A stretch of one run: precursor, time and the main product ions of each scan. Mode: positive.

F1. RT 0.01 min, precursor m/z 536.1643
MZ | Relative
----- | -----
503.109 | 20
429.089 | 6
415.037 | 32
359.028 | 12
355.071 | 6
299.062 | 100
281.051 | 16
239.095 | 8
167.056 | 14
149.045 | 9

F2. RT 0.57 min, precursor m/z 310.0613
MZ | Relative
----- | -----
265.003 | 100
245.071 | 8
238.887 | 6
99.034 | 7

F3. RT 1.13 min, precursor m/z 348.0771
MZ | Relative
----- | -----
280.092 | 100
221.019 | 10
198.974 | 4
104.107 | 15

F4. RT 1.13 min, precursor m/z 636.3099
MZ | Relative
----- | -----
636.315 | 29
604.286 | 18
545.212 | 12
421.219 | 4
184.074 | 100
86.097 | 3

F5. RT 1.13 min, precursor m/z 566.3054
MZ | Relative
----- | -----
566.309 | 27
537.195 | 4
280.092 | 29
184.074 | 100
104.107 | 9

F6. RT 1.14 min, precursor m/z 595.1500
MZ | Relative
----- | -----
595.153 | 16
545.161 | 14
537.195 | 8
361.210 | 5
338.051 | 14
280.092 | 100
221.018 | 5
184.073 | 6
104.107 | 21

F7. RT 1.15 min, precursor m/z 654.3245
MZ | Relative
----- | -----
654.326 | 26
537.195 | 5
397.272 | 4
281.095 | 4
280.092 | 21
184.074 | 100
104.107 | 12

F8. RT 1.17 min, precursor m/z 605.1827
MZ | Relative
----- | -----
559.164 | 5
546.216 | 5
537.195 | 46
456.074 | 19
348.078 | 4
280.092 | 100
184.073 | 6
104.107 | 30
86.097 | 3

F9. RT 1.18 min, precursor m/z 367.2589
MZ | Relative
----- | -----
367.260 | 100
241.155 | 1
221.165 | 3
195.149 | 1
185.077 | 1
184.074 | 20

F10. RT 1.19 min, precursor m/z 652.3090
MZ | Relative
----- | -----
652.309 | 19
395.254 | 11
280.092 | 5
184.074 | 100
104.107 | 5

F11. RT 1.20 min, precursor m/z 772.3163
MZ | Relative
----- | -----
515.213 | 67
361.210 | 4
280.092 | 4
258.110 | 100
184.073 | 73
104.107 | 10

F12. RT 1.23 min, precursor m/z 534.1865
MZ | Relative
----- | -----
534.187 | 4
450.060 | 3
280.092 | 6
277.084 | 8
258.110 | 4
184.073 | 30
104.107 | 100
86.097 | 4

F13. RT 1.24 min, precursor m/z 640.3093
MZ | Relative
----- | -----
640.310 | 22
383.254 | 7
280.092 | 14
184.073 | 100
104.107 | 9

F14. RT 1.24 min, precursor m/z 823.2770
MZ | Relative
----- | -----
794.297 | 9
595.154 | 50
566.309 | 28
545.161 | 11
537.195 | 70
361.210 | 9
280.092 | 100
258.110 | 8
184.073 | 59
104.107 | 53

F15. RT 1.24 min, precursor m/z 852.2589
MZ | Relative
----- | -----
802.262 | 4
653.113 | 3
595.154 | 100
545.161 | 26
537.195 | 30
361.210 | 12
338.051 | 10
280.092 | 74
184.073 | 27
104.107 | 34

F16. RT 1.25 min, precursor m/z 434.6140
MZ | Relative
----- | -----
375.119 | 3
332.034 | 3
281.096 | 4
280.092 | 82
221.019 | 25
184.073 | 20
105.111 | 3
104.107 | 100
86.097 | 5
70.946 | 3

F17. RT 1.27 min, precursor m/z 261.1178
MZ | Relative
----- | -----
261.117 | 100
193.084 | 5
107.115 | 11
106.112 | 8
105.111 | 60
104.108 | 41

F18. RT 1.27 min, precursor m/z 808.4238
MZ | Relative
----- | -----
808.436 | 9
280.092 | 13
184.074 | 100
104.107 | 11
86.097 | 4

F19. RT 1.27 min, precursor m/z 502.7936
MZ | Relative
----- | -----
280.092 | 13
185.077 | 6
184.074 | 100
104.107 | 21

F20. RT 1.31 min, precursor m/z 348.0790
MZ | Relative
----- | -----
288.993 | 3
280.092 | 100
221.019 | 11
198.974 | 4
184.073 | 5
104.107 | 22

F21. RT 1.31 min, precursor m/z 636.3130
MZ | Relative
----- | -----
636.318 | 28
604.286 | 10
545.212 | 6
184.074 | 100
104.108 | 3

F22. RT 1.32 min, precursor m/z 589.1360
MZ | Relative
----- | -----
589.137 | 25
553.161 | 8
494.089 | 4
450.061 | 25
332.033 | 4
280.093 | 4
185.077 | 3
184.073 | 43
104.107 | 100
71.038 | 4

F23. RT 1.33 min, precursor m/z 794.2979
MZ | Relative
----- | -----
537.195 | 46
280.092 | 46
184.073 | 100
104.107 | 24

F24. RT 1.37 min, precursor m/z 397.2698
MZ | Relative
----- | -----
397.270 | 100
365.243 | 2
280.092 | 24
258.111 | 3
251.176 | 6
221.018 | 2
184.073 | 14
140.068 | 2
104.107 | 13
69.046 | 2

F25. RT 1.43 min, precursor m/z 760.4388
MZ | Relative
----- | -----
743.435 | 4
702.338 | 3
185.077 | 12
184.074 | 100
104.107 | 7
86.097 | 5

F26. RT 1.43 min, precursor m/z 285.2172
MZ | Relative
----- | -----
285.217 | 100
225.160 | 11
157.123 | 2
69.046 | 7

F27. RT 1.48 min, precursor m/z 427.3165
MZ | Relative
----- | -----
427.319 | 100
395.254 | 13
367.259 | 44
241.155 | 3
239.139 | 3
185.077 | 2
184.073 | 22

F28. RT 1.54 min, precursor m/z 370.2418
MZ | Relative
----- | -----
370.241 | 100
338.252 | 2
338.219 | 1
310.222 | 1
224.147 | 1
223.144 | 1
184.073 | 15
104.107 | 3

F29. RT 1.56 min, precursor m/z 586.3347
MZ | Relative
----- | -----
586.336 | 17
412.209 | 3
184.074 | 100
104.108 | 14

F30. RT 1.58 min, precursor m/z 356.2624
MZ | Relative
----- | -----
356.263 | 100
324.237 | 13
323.234 | 1
275.855 | 1
275.204 | 1
185.077 | 1
184.073 | 25
104.108 | 1
69.046 | 1

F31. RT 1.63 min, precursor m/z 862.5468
MZ | Relative
----- | -----
844.535 | 10
826.527 | 4
803.408 | 6
184.073 | 100
104.107 | 4
86.097 | 3

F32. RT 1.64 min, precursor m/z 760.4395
MZ | Relative
----- | -----
743.428 | 4
185.077 | 13
184.073 | 100

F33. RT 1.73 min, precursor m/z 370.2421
MZ | Relative
----- | -----
370.241 | 100
338.252 | 6
310.222 | 2
224.148 | 5
223.145 | 2
184.073 | 22
70.949 | 6

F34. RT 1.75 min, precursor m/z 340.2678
MZ | Relative
----- | -----
340.268 | 100
185.076 | 3
184.073 | 32
95.061 | 4
86.097 | 1

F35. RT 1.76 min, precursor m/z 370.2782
MZ | Relative
----- | -----
370.279 | 100
338.252 | 5
310.222 | 1
224.148 | 5
223.144 | 3
184.073 | 21
99.081 | 1

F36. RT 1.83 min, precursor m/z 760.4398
MZ | Relative
----- | -----
743.435 | 4
185.077 | 15
184.073 | 100
71.036 | 4

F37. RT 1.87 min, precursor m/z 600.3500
MZ | Relative
----- | -----
600.351 | 14
185.077 | 4
184.073 | 100
104.108 | 15

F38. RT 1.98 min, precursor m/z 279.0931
MZ | Relative
----- | -----
221.019 | 100
150.026 | 4
149.023 | 4
104.108 | 47
86.097 | 5

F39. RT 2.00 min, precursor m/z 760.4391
MZ | Relative
----- | -----
743.435 | 7
185.077 | 15
184.073 | 100

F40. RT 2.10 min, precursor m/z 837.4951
MZ | Relative
----- | -----
837.501 | 10
185.076 | 12
184.073 | 100
104.108 | 5

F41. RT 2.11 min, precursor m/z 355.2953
MZ | Relative
----- | -----
355.296 | 100
308.900 | 2
298.334 | 1
295.723 | 1
200.868 | 2
184.073 | 17
128.963 | 1
87.099 | 1
71.002 | 18
69.046 | 2

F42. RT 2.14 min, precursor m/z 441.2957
MZ | Relative
----- | -----
441.291 | 100
409.271 | 12
381.276 | 2
241.153 | 1
185.076 | 2
184.073 | 34
104.107 | 1

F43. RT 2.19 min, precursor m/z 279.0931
MZ | Relative
----- | -----
221.020 | 100
217.615 | 10
183.625 | 9
136.519 | 8
130.219 | 8
104.107 | 58
71.490 | 55
71.485 | 22
57.078 | 7
55.181 | 8

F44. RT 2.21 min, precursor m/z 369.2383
MZ | Relative
----- | -----
369.238 | 100
351.227 | 1
337.249 | 1
251.105 | 1
241.155 | 1
223.180 | 6
197.129 | 1
184.074 | 12
70.992 | 6
70.988 | 2

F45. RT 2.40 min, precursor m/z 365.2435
MZ | Relative
----- | -----
365.243 | 100
184.073 | 12
69.046 | 1

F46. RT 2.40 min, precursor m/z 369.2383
MZ | Relative
----- | -----
369.237 | 100
223.181 | 3
184.074 | 11
69.046 | 1

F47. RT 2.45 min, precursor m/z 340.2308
MZ | Relative
----- | -----
340.231 | 100
272.194 | 6
184.074 | 18
155.107 | 6
77.948 | 4

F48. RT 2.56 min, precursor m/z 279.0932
MZ | Relative
----- | -----
279.093 | 100
261.184 | 1
256.003 | 16
243.176 | 1
149.023 | 9
69.045 | 2
57.071 | 2

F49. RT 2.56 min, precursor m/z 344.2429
MZ | Relative
----- | -----
327.200 | 6
293.214 | 4
291.196 | 6
273.185 | 5
184.073 | 100
133.086 | 5
125.935 | 5
125.097 | 6
116.131 | 4

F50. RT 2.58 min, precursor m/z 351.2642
MZ | Relative
----- | -----
351.265 | 100
327.781 | 2
277.006 | 1
188.135 | 1
184.074 | 24
103.965 | 1
69.046 | 1
54.038 | 1

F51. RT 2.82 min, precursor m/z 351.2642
MZ | Relative
----- | -----
351.265 | 100
289.226 | 3
243.981 | 2
217.916 | 2
184.074 | 28
166.892 | 2
114.906 | 2
99.081 | 2
72.915 | 2
69.046 | 4

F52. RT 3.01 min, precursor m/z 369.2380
MZ | Relative
----- | -----
369.238 | 100
252.161 | 1
226.753 | 1
184.073 | 10
69.046 | 2
58.922 | 1

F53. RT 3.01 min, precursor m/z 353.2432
MZ | Relative
----- | -----
353.244 | 100
345.330 | 3
328.376 | 4
236.236 | 3
201.027 | 3
184.074 | 49
109.102 | 3
70.985 | 9
70.981 | 32
52.927 | 3

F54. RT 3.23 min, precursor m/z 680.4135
MZ | Relative
----- | -----
680.419 | 11
185.078 | 5
184.074 | 100
70.999 | 11

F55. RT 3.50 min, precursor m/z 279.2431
MZ | Relative
----- | -----
279.243 | 68
256.003 | 100
237.994 | 3
149.023 | 28
70.965 | 26
69.046 | 3
57.071 | 4

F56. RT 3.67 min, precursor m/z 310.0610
MZ | Relative
----- | -----
294.890 | 5
265.004 | 100
256.004 | 7
184.074 | 11
140.175 | 5
71.012 | 16
71.008 | 48
51.025 | 5

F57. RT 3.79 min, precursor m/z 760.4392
MZ | Relative
----- | -----
743.433 | 5
185.077 | 15
184.073 | 100

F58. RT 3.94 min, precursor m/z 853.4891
MZ | Relative
----- | -----
723.825 | 4
185.077 | 10
184.073 | 100
104.108 | 3
86.097 | 3
71.046 | 5
71.041 | 21

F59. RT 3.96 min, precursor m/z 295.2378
MZ | Relative
----- | -----
295.238 | 100
277.216 | 19
244.876 | 5
81.071 | 4
74.900 | 4
71.004 | 59
69.046 | 31

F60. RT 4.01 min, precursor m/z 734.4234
MZ | Relative
----- | -----
185.077 | 14
184.073 | 100

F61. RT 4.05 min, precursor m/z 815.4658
MZ | Relative
----- | -----
185.078 | 7
184.073 | 100
86.097 | 4
70.960 | 12
70.955 | 12

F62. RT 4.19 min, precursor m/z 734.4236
MZ | Relative
----- | -----
185.077 | 15
184.074 | 100
71.092 | 4

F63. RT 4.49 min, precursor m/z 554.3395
MZ | Relative
----- | -----
520.329 | 5
186.077 | 8
185.077 | 13
184.073 | 100
104.108 | 12

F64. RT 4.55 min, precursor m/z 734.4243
MZ | Relative
----- | -----
185.077 | 12
184.074 | 100

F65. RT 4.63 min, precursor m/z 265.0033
MZ | Relative
----- | -----
265.004 | 100
256.003 | 81
241.988 | 8
237.993 | 4
71.091 | 10
71.087 | 4

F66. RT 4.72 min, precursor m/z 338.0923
MZ | Relative
----- | -----
184.074 | 12
99.045 | 4
74.097 | 100
70.975 | 35

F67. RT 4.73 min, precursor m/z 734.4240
MZ | Relative
----- | -----
185.077 | 13
184.074 | 100

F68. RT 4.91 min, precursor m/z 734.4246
MZ | Relative
----- | -----
185.077 | 13
184.074 | 100

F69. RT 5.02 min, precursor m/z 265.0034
MZ | Relative
----- | -----
265.004 | 100
256.003 | 77
241.987 | 8
223.977 | 4
71.105 | 12

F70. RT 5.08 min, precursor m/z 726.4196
MZ | Relative
----- | -----
562.181 | 6
376.451 | 6
291.324 | 7
184.074 | 100
119.993 | 4
116.064 | 5
78.912 | 5
70.989 | 63
70.985 | 18

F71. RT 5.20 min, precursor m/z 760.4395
MZ | Relative
----- | -----
743.432 | 4
185.077 | 15
184.073 | 100

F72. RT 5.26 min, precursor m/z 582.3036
MZ | Relative
----- | -----
582.304 | 13
547.831 | 8
543.338 | 6
497.069 | 7
399.063 | 6
184.074 | 100
70.998 | 14
70.995 | 78

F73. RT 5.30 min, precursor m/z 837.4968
MZ | Relative
----- | -----
724.085 | 4
640.739 | 3
500.147 | 3
223.173 | 3
185.077 | 12
184.074 | 100
104.107 | 4

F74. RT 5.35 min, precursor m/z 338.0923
MZ | Relative
----- | -----
184.073 | 17
74.097 | 100

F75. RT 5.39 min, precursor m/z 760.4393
MZ | Relative
----- | -----
743.430 | 5
185.077 | 13
184.074 | 100

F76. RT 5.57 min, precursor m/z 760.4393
MZ | Relative
----- | -----
743.437 | 5
185.077 | 15
184.074 | 100

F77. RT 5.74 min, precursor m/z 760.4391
MZ | Relative
----- | -----
743.434 | 4
185.077 | 15
184.073 | 100

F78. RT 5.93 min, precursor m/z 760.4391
MZ | Relative
----- | -----
743.435 | 4
185.077 | 14
184.073 | 100

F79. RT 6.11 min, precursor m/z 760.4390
MZ | Relative
----- | -----
743.431 | 4
185.077 | 14
184.074 | 100

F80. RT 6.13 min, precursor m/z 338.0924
MZ | Relative
----- | -----
184.074 | 12
99.044 | 4
74.097 | 100
71.032 | 28

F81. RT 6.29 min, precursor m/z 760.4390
MZ | Relative
----- | -----
743.434 | 4
185.077 | 13
184.074 | 100

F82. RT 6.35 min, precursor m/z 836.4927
MZ | Relative
----- | -----
724.129 | 4
185.077 | 10
184.074 | 100

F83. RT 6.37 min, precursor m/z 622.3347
MZ | Relative
----- | -----
622.332 | 12
185.077 | 4
184.074 | 100
70.970 | 15

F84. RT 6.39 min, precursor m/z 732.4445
MZ | Relative
----- | -----
711.707 | 4
184.073 | 100
71.039 | 18
71.035 | 21

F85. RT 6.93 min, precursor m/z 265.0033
MZ | Relative
----- | -----
265.004 | 100
256.003 | 86
241.988 | 9
237.993 | 4

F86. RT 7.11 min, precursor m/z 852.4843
MZ | Relative
----- | -----
185.077 | 11
184.074 | 100
70.950 | 16

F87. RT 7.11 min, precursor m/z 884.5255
MZ | Relative
----- | -----
884.525 | 22
825.450 | 11
185.078 | 7
184.073 | 100
104.108 | 3
86.097 | 3
70.955 | 22

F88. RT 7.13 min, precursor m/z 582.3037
MZ | Relative
----- | -----
582.300 | 16
390.451 | 9
290.145 | 10
277.988 | 7
255.795 | 6
247.879 | 7
230.171 | 8
189.212 | 8
184.074 | 100

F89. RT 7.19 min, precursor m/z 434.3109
MZ | Relative
----- | -----
370.446 | 5
184.073 | 100
106.045 | 4
70.970 | 14
70.965 | 55

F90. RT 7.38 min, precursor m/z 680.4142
MZ | Relative
----- | -----
239.056 | 6
208.211 | 6
184.073 | 100
156.005 | 6
98.921 | 6
71.048 | 77
66.057 | 5

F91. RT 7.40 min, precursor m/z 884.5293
MZ | Relative
----- | -----
884.523 | 22
825.452 | 11
185.077 | 5
184.073 | 100
86.097 | 6

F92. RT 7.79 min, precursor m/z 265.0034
MZ | Relative
----- | -----
265.004 | 100
256.003 | 95
241.987 | 11
237.992 | 3

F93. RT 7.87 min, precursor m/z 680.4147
MZ | Relative
----- | -----
582.636 | 7
475.045 | 7
456.273 | 7
327.184 | 6
209.011 | 6
184.074 | 100
84.907 | 5
71.051 | 42
71.047 | 23

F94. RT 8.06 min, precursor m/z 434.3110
MZ | Relative
----- | -----
184.074 | 100
70.978 | 18
70.974 | 21

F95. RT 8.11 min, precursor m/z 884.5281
MZ | Relative
----- | -----
884.523 | 20
866.522 | 4
825.449 | 13
701.462 | 5
186.078 | 4
185.077 | 7
184.074 | 100
104.108 | 3
86.097 | 4

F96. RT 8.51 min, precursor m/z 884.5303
MZ | Relative
----- | -----
884.525 | 21
825.451 | 11
701.459 | 4
186.078 | 4
185.077 | 8
184.074 | 100
104.107 | 4
86.097 | 5

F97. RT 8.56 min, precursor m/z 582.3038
MZ | Relative
----- | -----
582.302 | 28
550.630 | 3
512.268 | 3
314.657 | 3
184.073 | 100
71.046 | 31

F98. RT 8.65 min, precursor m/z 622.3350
MZ | Relative
----- | -----
622.331 | 6
528.434 | 5
294.726 | 5
184.074 | 100
132.938 | 3

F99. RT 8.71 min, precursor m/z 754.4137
MZ | Relative
----- | -----
724.020 | 5
372.321 | 3
336.148 | 4
184.074 | 100
158.152 | 3
70.984 | 14
70.980 | 21

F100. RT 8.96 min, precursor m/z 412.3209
MZ | Relative
----- | -----
412.321 | 100
184.073 | 35
104.108 | 7
70.971 | 8

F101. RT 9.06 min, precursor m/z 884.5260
MZ | Relative
----- | -----
884.523 | 17
825.451 | 11
701.459 | 4
185.077 | 6
184.073 | 100
104.107 | 3
86.097 | 6

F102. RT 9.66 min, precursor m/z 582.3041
MZ | Relative
----- | -----
582.303 | 29
184.074 | 100
71.017 | 23

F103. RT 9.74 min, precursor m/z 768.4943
MZ | Relative
----- | -----
768.496 | 11
709.420 | 15
585.427 | 6
185.077 | 5
184.074 | 100
86.097 | 5

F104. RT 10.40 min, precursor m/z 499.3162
MZ | Relative
----- | -----
485.349 | 4
404.351 | 6
359.206 | 4
264.269 | 10
185.077 | 6
184.073 | 100

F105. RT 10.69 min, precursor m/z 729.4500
MZ | Relative
----- | -----
729.452 | 12
185.077 | 11
184.073 | 100

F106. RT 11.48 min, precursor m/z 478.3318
MZ | Relative
----- | -----
355.071 | 3
339.291 | 14
299.064 | 3
297.082 | 4
223.064 | 12
185.078 | 7
184.074 | 100
140.011 | 10

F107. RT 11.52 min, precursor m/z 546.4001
MZ | Relative
----- | -----
546.398 | 6
477.358 | 11
371.243 | 8
351.253 | 13
299.222 | 4
277.216 | 4
227.128 | 16
201.149 | 24
185.077 | 6
184.074 | 100

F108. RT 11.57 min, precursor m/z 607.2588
MZ | Relative
----- | -----
607.259 | 12
571.283 | 4
185.077 | 7
184.073 | 100
104.107 | 15

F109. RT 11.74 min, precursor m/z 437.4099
MZ | Relative
----- | -----
437.411 | 100
339.291 | 8
265.254 | 7
259.893 | 4
127.908 | 3
115.860 | 3
70.922 | 32
70.918 | 26

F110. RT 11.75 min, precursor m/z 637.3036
MZ | Relative
----- | -----
637.306 | 70
581.243 | 100
525.181 | 10
185.077 | 8
184.074 | 99
104.108 | 4

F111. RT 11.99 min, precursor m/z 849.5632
MZ | Relative
----- | -----
849.568 | 5
186.078 | 10
185.077 | 21
184.073 | 100

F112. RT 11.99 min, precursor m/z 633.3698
MZ | Relative
----- | -----
633.370 | 77
601.344 | 6
185.077 | 5
184.073 | 100
104.108 | 14

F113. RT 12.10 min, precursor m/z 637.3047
MZ | Relative
----- | -----
637.306 | 70
601.345 | 4
581.243 | 100
525.180 | 12
185.077 | 4
184.073 | 61

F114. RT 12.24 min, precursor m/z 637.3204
MZ | Relative
----- | -----
601.343 | 11
581.243 | 24
185.077 | 6
184.073 | 100
104.107 | 6

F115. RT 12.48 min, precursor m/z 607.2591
MZ | Relative
----- | -----
607.259 | 27
571.283 | 9
185.077 | 7
184.073 | 100
104.107 | 44
86.097 | 3
71.043 | 4

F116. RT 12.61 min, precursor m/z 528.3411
MZ | Relative
----- | -----
528.340 | 71
430.366 | 100
408.384 | 6
390.373 | 4
231.123 | 5
185.077 | 5
184.073 | 56
120.966 | 6
104.107 | 5
69.046 | 5

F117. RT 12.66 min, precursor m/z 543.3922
MZ | Relative
----- | -----
525.382 | 25
508.374 | 6
479.432 | 4
408.384 | 19
390.373 | 29
338.278 | 4
264.269 | 92
245.139 | 5
185.077 | 5
184.074 | 100

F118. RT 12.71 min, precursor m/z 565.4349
MZ | Relative
----- | -----
488.350 | 10
408.383 | 11
390.374 | 4
264.268 | 5
184.073 | 22
60.082 | 100

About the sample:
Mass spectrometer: Q Exactive
Run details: run type: standard; method: reverse phase LC, Q Exactive, positive mode; material: lipid standard mix
Study: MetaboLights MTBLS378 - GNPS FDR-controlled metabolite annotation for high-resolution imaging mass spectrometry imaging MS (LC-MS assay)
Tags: GNPS Metabolomics MetaboLights
